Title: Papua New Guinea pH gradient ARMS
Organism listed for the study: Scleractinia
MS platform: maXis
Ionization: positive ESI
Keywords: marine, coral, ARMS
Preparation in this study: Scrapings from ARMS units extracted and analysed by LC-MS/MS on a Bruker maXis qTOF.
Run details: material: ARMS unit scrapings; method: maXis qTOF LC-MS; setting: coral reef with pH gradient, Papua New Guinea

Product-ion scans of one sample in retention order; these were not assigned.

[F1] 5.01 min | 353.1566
353.157,"1000"
267.116,"109"
113.059,"83"
296.086,"54"
201.040,"48"
189.012,"46"
197.131,"46"
191.100,"43"
330.916,"42"
165.123,"39"
174.905,"39"
152.117,"39"
246.006,"39"
163.147,"38"
178.998,"37"
155.074,"36"
290.836,"36"
350.266,"36"

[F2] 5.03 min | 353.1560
353.157,"1000"
334.311,"195"
112.111,"188"
285.179,"175"
335.311,"162"
147.084,"160"
165.103,"155"
315.080,"147"
105.074,"140"
126.005,"140"
143.012,"137"
171.029,"132"
133.103,"129"
135.998,"129"
275.153,"129"
214.920,"127"
135.129,"124"
123.080,"114"

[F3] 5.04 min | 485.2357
485.236,"1000"
433.245,"86"
301.082,"84"
347.119,"82"
156.060,"80"
309.152,"78"
298.991,"77"
399.195,"74"
294.128,"71"
483.220,"71"
164.038,"70"
413.270,"70"
133.099,"69"
204.973,"69"
397.185,"69"
333.801,"67"
304.140,"66"
375.925,"65"

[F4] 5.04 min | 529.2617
529.263,"1000"
177.086,"120"
387.680,"118"
288.912,"113"
126.056,"107"
509.133,"107"
165.090,"105"
256.160,"105"
369.314,"103"
224.922,"98"
435.070,"98"
408.095,"96"
258.085,"90"
400.867,"90"
351.275,"89"
329.246,"85"
359.825,"85"
140.146,"83"

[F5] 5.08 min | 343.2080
343.209,"1000"
240.231,"157"
188.917,"69"
209.102,"48"
141.069,"47"
236.979,"44"
178.096,"44"
155.057,"42"
202.960,"42"
257.024,"42"
145.102,"41"
189.127,"40"
200.042,"40"
160.926,"40"
272.111,"40"
226.177,"38"
152.943,"37"
125.057,"35"

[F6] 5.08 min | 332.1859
169.104,"1000"
135.116,"594"
170.106,"295"
186.130,"261"
187.114,"240"
127.057,"219"
141.097,"182"
157.106,"182"
153.059,"179"
205.095,"177"
101.041,"169"
158.075,"169"
141.076,"164"
113.037,"158"
107.088,"156"
223.028,"156"
129.055,"153"
136.921,"153"

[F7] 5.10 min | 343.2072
343.207,"1000"
240.230,"295"
283.197,"157"
103.058,"153"
283.126,"143"
109.102,"140"
341.171,"138"
263.090,"136"
248.909,"133"
251.039,"133"
267.137,"131"
248.975,"128"
241.232,"126"
165.034,"123"
213.904,"123"
225.086,"123"
187.059,"116"
247.100,"92"

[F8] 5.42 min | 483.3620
281.257,"1000"
451.331,"574"
197.202,"458"
452.337,"304"
282.262,"298"
105.108,"228"
137.100,"218"
329.061,"218"
109.101,"212"
283.270,"205"
481.246,"205"
348.210,"202"
175.147,"196"
328.148,"189"
113.040,"186"
214.917,"186"
91.059,"183"
123.036,"179"

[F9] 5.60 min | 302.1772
169.103,"1000"
170.106,"372"
135.114,"304"
127.059,"285"
215.109,"218"
107.085,"184"
186.128,"178"
113.042,"167"
139.074,"158"
99.026,"151"
102.092,"148"
165.065,"145"
157.104,"144"
226.252,"144"
219.145,"112"
101.039,"103"
109.092,"96"
153.077,"92"

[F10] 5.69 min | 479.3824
479.386,"1000"
420.310,"394"
116.071,"301"
158.081,"222"
421.312,"125"
117.077,"109"
403.298,"90"
109.100,"87"
269.222,"86"
402.302,"75"
315.134,"72"
121.099,"71"
161.130,"69"
245.219,"68"
189.160,"66"
342.939,"63"
347.098,"62"
433.184,"59"

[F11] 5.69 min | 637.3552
637.354,"1000"
365.103,"499"
255.168,"239"
366.119,"237"
351.207,"213"
529.809,"159"
393.799,"152"
241.193,"145"
323.219,"141"
324.881,"141"
101.116,"138"
262.913,"136"
635.309,"134"
354.286,"124"
383.196,"124"
255.133,"119"
617.058,"119"
233.111,"117"

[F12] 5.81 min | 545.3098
137.059,"1000"
203.108,"876"
175.074,"361"
213.165,"316"
121.099,"305"
147.116,"292"
133.105,"284"
215.141,"284"
271.203,"240"
184.074,"221"
177.091,"205"
149.097,"200"
389.253,"197"
355.239,"195"
509.287,"192"
256.904,"182"
179.115,"179"
185.132,"179"

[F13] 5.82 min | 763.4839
567.294,"1000"
249.101,"817"
591.788,"803"
386.276,"789"
140.067,"761"
493.278,"704"
272.956,"648"
507.281,"634"
257.156,"620"
339.208,"577"
666.030,"577"
280.891,"564"
305.176,"564"
173.076,"550"
593.275,"550"
436.109,"535"
661.395,"535"
424.890,"521"

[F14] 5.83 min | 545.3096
203.105,"1000"
137.059,"460"
311.202,"349"
407.261,"340"
161.059,"326"
175.075,"276"
149.095,"262"
159.116,"203"
147.117,"181"
175.107,"181"
204.105,"181"
217.120,"178"
269.154,"169"
221.154,"168"
185.132,"164"
425.269,"162"
215.107,"161"
163.076,"159"

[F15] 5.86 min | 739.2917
739.297,"1000"
409.270,"157"
360.160,"117"
469.054,"105"
736.359,"105"
398.865,"100"
467.055,"97"
469.153,"94"
409.240,"91"
127.073,"88"
401.205,"87"
538.200,"87"
611.428,"85"
643.496,"82"
726.263,"82"
581.365,"81"
457.318,"79"
461.285,"79"

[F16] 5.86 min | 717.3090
365.110,"1000"
638.351,"884"
637.357,"731"
347.095,"300"
366.117,"281"
400.106,"281"
149.130,"266"
360.159,"248"
361.148,"229"
428.037,"202"
486.840,"196"
338.171,"190"
403.873,"190"
354.897,"187"
640.354,"187"
135.004,"183"
645.420,"183"
196.143,"177"

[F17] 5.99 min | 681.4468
583.418,"1000"
552.361,"504"
584.413,"425"
553.375,"232"
99.047,"223"
277.172,"202"
320.212,"202"
484.976,"191"
170.127,"182"
545.055,"182"
375.181,"179"
239.884,"176"
304.175,"176"
359.216,"176"
334.052,"173"
226.948,"170"
509.408,"167"
385.110,"158"

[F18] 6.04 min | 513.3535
513.357,"1000"
221.941,"93"
235.023,"84"
177.049,"78"
163.033,"76"
375.659,"75"
133.980,"66"
382.101,"65"
185.131,"64"
115.006,"62"
179.083,"62"
226.950,"61"
323.164,"61"
419.259,"61"
450.265,"60"
472.246,"60"
274.048,"59"
504.447,"59"

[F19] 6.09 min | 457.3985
457.398,"1000"
116.071,"909"
398.326,"716"
380.314,"672"
158.082,"369"
399.327,"366"
183.113,"213"
251.108,"209"
142.049,"197"
198.149,"197"
195.068,"191"
271.081,"191"
114.058,"181"
162.941,"181"
95.084,"178"
253.073,"175"
283.169,"175"
334.262,"175"

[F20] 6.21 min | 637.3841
289.154,"1000"
307.165,"164"
290.155,"158"
233.089,"67"
177.022,"45"
291.151,"44"
369.211,"40"
304.231,"37"
308.166,"36"
371.213,"31"
372.222,"30"
373.234,"30"
375.192,"28"
205.158,"27"
251.101,"27"
172.958,"27"
345.172,"26"
289.199,"25"

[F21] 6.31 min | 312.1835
105.076,"1000"
117.073,"1000"
213.168,"1000"
181.094,"970"
310.248,"940"
268.300,"851"
249.921,"836"
98.987,"806"
136.989,"806"
268.153,"806"
125.004,"791"
163.000,"791"
272.315,"791"
141.131,"761"
133.099,"746"
140.000,"731"
229.997,"702"
227.052,"687"

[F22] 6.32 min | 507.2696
507.275,"1000"
119.093,"159"
174.096,"159"
335.225,"159"
367.214,"148"
416.871,"143"
385.158,"141"
303.156,"135"
376.868,"130"
249.997,"125"
333.191,"125"
349.270,"125"
473.311,"122"
369.334,"120"
223.085,"117"
359.181,"112"
446.279,"112"
447.138,"112"

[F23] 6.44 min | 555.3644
555.366,"1000"
495.344,"129"
299.167,"101"
302.923,"98"
552.356,"92"
97.069,"91"
177.118,"91"
259.128,"86"
505.136,"86"
276.071,"76"
283.153,"72"
496.355,"72"
263.097,"70"
369.230,"67"
249.137,"66"
270.888,"66"
350.894,"66"
403.185,"64"

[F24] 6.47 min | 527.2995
137.062,"1000"
145.098,"568"
161.058,"458"
255.135,"451"
242.134,"364"
295.163,"315"
407.271,"286"
243.137,"276"
251.175,"250"
151.109,"247"
525.219,"234"
119.085,"218"
185.093,"211"
189.092,"211"
121.103,"208"
289.146,"208"
162.069,"205"
379.232,"205"

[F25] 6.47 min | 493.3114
493.316,"1000"
143.076,"154"
288.943,"120"
446.329,"118"
491.277,"107"
381.184,"104"
434.286,"104"
220.941,"100"
171.008,"98"
377.289,"98"
345.242,"97"
135.115,"95"
365.142,"95"
142.057,"91"
333.133,"89"
180.094,"88"
288.916,"88"
356.880,"86"

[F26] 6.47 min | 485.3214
485.327,"1000"
348.879,"92"
235.132,"82"
281.215,"82"
185.074,"81"
226.947,"78"
334.704,"78"
165.121,"75"
234.965,"75"
350.916,"74"
375.683,"74"
326.206,"73"
424.844,"73"
187.151,"71"
257.296,"71"
159.116,"70"
289.149,"70"
483.354,"70"

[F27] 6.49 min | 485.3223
485.324,"1000"
342.246,"197"
241.941,"182"
382.039,"177"
344.278,"170"
244.097,"162"
273.110,"152"
315.140,"147"
262.921,"145"
318.214,"142"
469.215,"137"
161.135,"135"
324.235,"132"
336.264,"130"
95.089,"122"
301.125,"120"
349.125,"120"
179.107,"117"

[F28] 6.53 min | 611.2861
611.286,"1000"
567.295,"747"
195.004,"204"
173.133,"187"
538.277,"184"
367.171,"178"
365.221,"172"
371.059,"167"
342.897,"164"
550.287,"164"
566.282,"164"
539.255,"161"
200.958,"158"
539.287,"158"
340.197,"155"
327.208,"152"
551.261,"149"
495.311,"147"

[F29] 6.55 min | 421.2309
146.982,"1000"
321.144,"709"
221.051,"511"
141.085,"246"
247.247,"206"
234.907,"192"
98.061,"186"
137.061,"186"
147.007,"181"
369.190,"181"
205.087,"175"
333.168,"172"
367.186,"172"
411.161,"169"
363.352,"167"
203.044,"161"
266.110,"158"
352.176,"158"

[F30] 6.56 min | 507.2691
507.271,"1000"
447.267,"416"
395.213,"224"
209.073,"198"
421.239,"195"
353.204,"188"
394.837,"188"
174.984,"185"
318.136,"182"
230.118,"168"
383.218,"168"
447.232,"168"
173.146,"165"
326.867,"162"
318.875,"158"
133.090,"155"
131.004,"152"
460.145,"149"

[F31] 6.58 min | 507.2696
507.275,"1000"
448.259,"355"
447.253,"345"
242.926,"226"
237.154,"213"
231.103,"203"
232.931,"193"
269.155,"189"
290.280,"183"
304.918,"176"
307.223,"176"
320.248,"176"
467.285,"176"
203.108,"173"
259.731,"169"
353.159,"169"
427.300,"169"
369.233,"163"

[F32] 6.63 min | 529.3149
529.315,"1000"
527.405,"247"
492.296,"215"
93.069,"211"
392.884,"204"
487.178,"204"
365.217,"197"
527.332,"186"
343.233,"179"
234.949,"176"
342.912,"172"
467.160,"165"
377.284,"161"
461.268,"161"
526.792,"151"
425.258,"147"
487.108,"147"
214.075,"143"

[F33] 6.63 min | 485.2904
485.295,"1000"
409.164,"426"
482.789,"426"
229.159,"292"
285.219,"292"
191.109,"287"
400.224,"282"
177.106,"277"
315.128,"272"
385.157,"267"
401.157,"267"
203.074,"262"
329.242,"262"
412.833,"262"
178.019,"257"
255.202,"252"
199.134,"243"
417.260,"233"

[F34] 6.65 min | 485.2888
485.292,"1000"
441.766,"147"
113.057,"137"
370.891,"128"
289.192,"126"
419.165,"122"
288.928,"118"
482.275,"118"
215.127,"116"
237.108,"112"
404.769,"112"
454.217,"109"
282.899,"107"
402.209,"107"
410.858,"105"
443.176,"105"
409.185,"99"
453.221,"99"

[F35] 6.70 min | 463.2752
385.281,"1000"
401.171,"960"
278.216,"600"
461.420,"600"
224.205,"580"
385.322,"560"
461.231,"540"
365.158,"520"
437.032,"520"
376.081,"510"
419.176,"510"
460.780,"510"
371.187,"500"
90.975,"490"
461.328,"480"
392.213,"470"
123.043,"460"
328.868,"450"

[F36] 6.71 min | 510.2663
510.266,"1000"
256.904,"189"
262.923,"189"
151.037,"176"
107.966,"172"
375.070,"169"
307.085,"166"
475.335,"166"
124.938,"162"
197.134,"162"
220.935,"152"
210.117,"149"
312.113,"149"
508.300,"149"
104.109,"146"
184.072,"146"
350.883,"146"
361.243,"146"

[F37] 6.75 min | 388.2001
388.203,"1000"
352.229,"83"
386.326,"82"
133.106,"76"
192.012,"63"
131.059,"61"
267.112,"58"
123.118,"57"
325.329,"56"
385.294,"56"
179.102,"54"
192.054,"52"
309.121,"46"
350.055,"45"
253.080,"43"
238.047,"38"
233.090,"37"
162.066,"36"

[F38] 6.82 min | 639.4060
639.406,"1000"
315.128,"125"
375.223,"79"
343.203,"76"
305.259,"74"
310.120,"74"
185.128,"73"
288.861,"70"
371.177,"70"
429.310,"70"
423.372,"69"
239.184,"68"
417.281,"68"
99.082,"66"
309.119,"66"
371.154,"66"
288.205,"64"
327.119,"63"

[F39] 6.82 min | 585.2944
315.132,"1000"
316.137,"334"
111.115,"128"
513.805,"119"
119.027,"109"
391.231,"107"
226.968,"104"
347.175,"101"
585.299,"101"
144.073,"97"
314.109,"97"
245.140,"94"
309.111,"92"
357.169,"91"
365.701,"91"
207.044,"89"
262.190,"86"
510.292,"82"

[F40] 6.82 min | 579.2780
309.115,"1000"
315.139,"264"
559.059,"214"
327.126,"211"
199.117,"203"
301.138,"188"
230.200,"186"
554.069,"178"
302.138,"156"
443.126,"156"
541.145,"156"
445.095,"153"
289.921,"151"
310.116,"151"
347.182,"151"
313.120,"141"
328.131,"136"
196.165,"131"

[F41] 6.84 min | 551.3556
551.357,"1000"
488.258,"168"
158.960,"84"
549.203,"84"
490.242,"77"
102.058,"62"
271.320,"60"
189.084,"55"
289.091,"55"
314.123,"52"
262.936,"51"
489.250,"50"
491.316,"50"
153.052,"49"
351.102,"48"
365.225,"48"
417.240,"48"
549.301,"48"

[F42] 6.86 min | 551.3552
551.356,"1000"
184.078,"113"
491.308,"96"
436.856,"81"
549.384,"78"
197.928,"75"
424.876,"75"
142.945,"57"
402.334,"57"
443.009,"56"
393.272,"55"
315.125,"53"
506.285,"53"
389.214,"52"
409.274,"51"
417.256,"51"
427.345,"51"
233.107,"50"

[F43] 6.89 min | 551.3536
551.353,"1000"
96.044,"234"
534.273,"227"
521.307,"213"
398.912,"203"
299.938,"186"
129.992,"182"
414.265,"182"
217.120,"175"
306.892,"175"
461.230,"175"
199.111,"172"
506.854,"172"
123.045,"168"
214.979,"168"
503.093,"168"
401.245,"165"
274.064,"161"

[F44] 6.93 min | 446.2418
446.241,"1000"
191.103,"172"
141.024,"138"
344.140,"131"
179.102,"126"
140.012,"124"
305.092,"124"
206.923,"122"
257.171,"120"
379.169,"117"
170.044,"115"
307.157,"111"
184.079,"108"
389.280,"104"
335.661,"102"
426.301,"102"
309.134,"79"
329.209,"74"

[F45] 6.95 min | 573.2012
573.199,"1000"
571.205,"710"
515.299,"235"
350.892,"210"
175.034,"191"
149.023,"188"
380.736,"152"
187.075,"146"
262.932,"144"
218.909,"138"
255.231,"138"
533.275,"135"
433.323,"133"
406.845,"130"
540.297,"127"
507.033,"124"
335.267,"122"
440.190,"122"

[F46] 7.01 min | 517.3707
517.373,"1000"
158.962,"197"
140.061,"114"
425.176,"114"
341.197,"110"
421.311,"110"
226.948,"108"
297.248,"104"
510.328,"100"
221.112,"98"
171.062,"85"
297.146,"85"
147.079,"79"
363.117,"79"
377.315,"75"
497.302,"71"
512.195,"71"
315.136,"69"

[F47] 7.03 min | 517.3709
517.369,"1000"
139.079,"270"
442.251,"228"
257.152,"208"
267.072,"205"
169.015,"192"
400.137,"189"
454.229,"182"
244.118,"179"
271.172,"179"
334.881,"179"
443.318,"179"
160.923,"176"
152.056,"169"
365.209,"169"
133.101,"166"
369.049,"163"
236.156,"160"

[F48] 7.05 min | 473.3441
473.343,"1000"
189.160,"221"
396.195,"149"
305.176,"138"
269.116,"129"
417.301,"129"
178.083,"127"
135.007,"125"
231.173,"123"
152.115,"120"
205.192,"118"
434.219,"118"
203.111,"116"
231.143,"114"
358.698,"114"
215.183,"112"
245.211,"112"
359.271,"112"

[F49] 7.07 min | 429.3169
429.318,"1000"
311.295,"172"
158.962,"169"
90.975,"90"
171.027,"90"
427.202,"86"
229.117,"79"
381.176,"79"
289.224,"76"
393.246,"71"
295.170,"70"
427.342,"68"
416.818,"67"
147.118,"64"
189.084,"63"
385.279,"63"
427.252,"61"
192.107,"60"

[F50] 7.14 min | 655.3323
655.337,"1000"
317.158,"50"
123.113,"37"
312.141,"35"
361.701,"33"
319.174,"33"
386.174,"32"
631.822,"32"
226.945,"32"
262.916,"32"
481.857,"31"
414.878,"30"
447.108,"30"
461.278,"30"
485.275,"30"
387.148,"29"
207.118,"29"
499.196,"29"

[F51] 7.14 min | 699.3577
699.360,"1000"
226.951,"193"
317.139,"103"
319.081,"100"
470.112,"93"
486.867,"93"
395.233,"92"
662.434,"92"
356.925,"90"
657.036,"90"
360.884,"85"
409.202,"85"
133.088,"81"
243.936,"81"
251.200,"81"
319.161,"79"
375.208,"77"
399.263,"77"

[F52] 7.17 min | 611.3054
611.311,"1000"
408.884,"38"
295.160,"34"
236.095,"33"
317.136,"33"
226.956,"32"
271.062,"32"
407.188,"32"
499.344,"32"
367.316,"30"
383.160,"30"
394.304,"30"
413.898,"30"
385.169,"29"
391.326,"29"
463.117,"29"
236.940,"27"
441.336,"27"

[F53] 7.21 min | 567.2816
567.282,"1000"
158.969,"28"
565.324,"21"
294.185,"19"
337.201,"19"
221.935,"18"
321.185,"18"
361.200,"18"
453.327,"17"
510.319,"17"
107.967,"17"
227.007,"16"
323.174,"16"
134.074,"15"
221.123,"15"
498.817,"15"
421.466,"14"
300.182,"14"

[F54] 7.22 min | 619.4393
619.440,"1000"
549.292,"145"
319.167,"123"
437.293,"117"
389.897,"105"
472.301,"105"
215.104,"103"
175.951,"97"
330.920,"97"
452.128,"95"
313.132,"93"
329.220,"93"
331.340,"93"
439.351,"91"
599.397,"91"
246.156,"89"
322.266,"89"
403.309,"89"

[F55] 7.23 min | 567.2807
567.282,"1000"
236.933,"69"
110.101,"65"
251.026,"64"
189.089,"60"
288.925,"55"
107.963,"54"
248.927,"52"
444.115,"52"
565.320,"51"
225.053,"50"
506.347,"49"
261.066,"48"
268.146,"48"
361.185,"48"
379.161,"47"
226.957,"46"
380.328,"46"

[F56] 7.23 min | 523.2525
523.255,"1000"
395.485,"43"
480.349,"43"
127.037,"41"
223.093,"40"
319.160,"40"
165.069,"39"
211.129,"39"
385.899,"38"
293.138,"37"
521.347,"37"
242.101,"36"
315.100,"34"
320.181,"33"
256.909,"32"
290.982,"31"
188.211,"31"
456.357,"29"

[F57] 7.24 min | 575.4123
575.413,"1000"
236.915,"146"
305.067,"122"
226.941,"120"
135.011,"118"
308.130,"91"
443.109,"83"
377.454,"80"
262.925,"78"
309.165,"78"
504.835,"78"
306.714,"75"
493.744,"75"
158.965,"74"
479.133,"71"
493.316,"71"
300.910,"69"
573.359,"68"

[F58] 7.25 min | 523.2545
523.255,"1000"
385.181,"36"
521.353,"35"
372.218,"33"
373.117,"30"
107.963,"29"
457.289,"28"
332.159,"26"
131.084,"26"
321.181,"26"
275.090,"24"
521.307,"24"
159.063,"22"
307.143,"22"
409.246,"21"
483.347,"21"
507.365,"20"
386.189,"19"

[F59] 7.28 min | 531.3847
531.388,"1000"
442.282,"104"
496.354,"82"
294.206,"77"
433.966,"68"
464.119,"64"
516.380,"61"
226.956,"58"
365.187,"57"
495.347,"57"
396.131,"55"
529.180,"55"
461.350,"52"
297.184,"51"
425.156,"51"
199.024,"50"
288.932,"46"
410.260,"46"

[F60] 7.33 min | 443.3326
443.334,"1000"
410.272,"141"
441.282,"132"
205.118,"119"
144.097,"111"
301.146,"109"
278.950,"102"
310.175,"100"
174.014,"96"
315.190,"94"
246.029,"90"
317.090,"90"
266.098,"87"
329.098,"87"
123.080,"83"
106.951,"75"
359.034,"73"
310.852,"68"
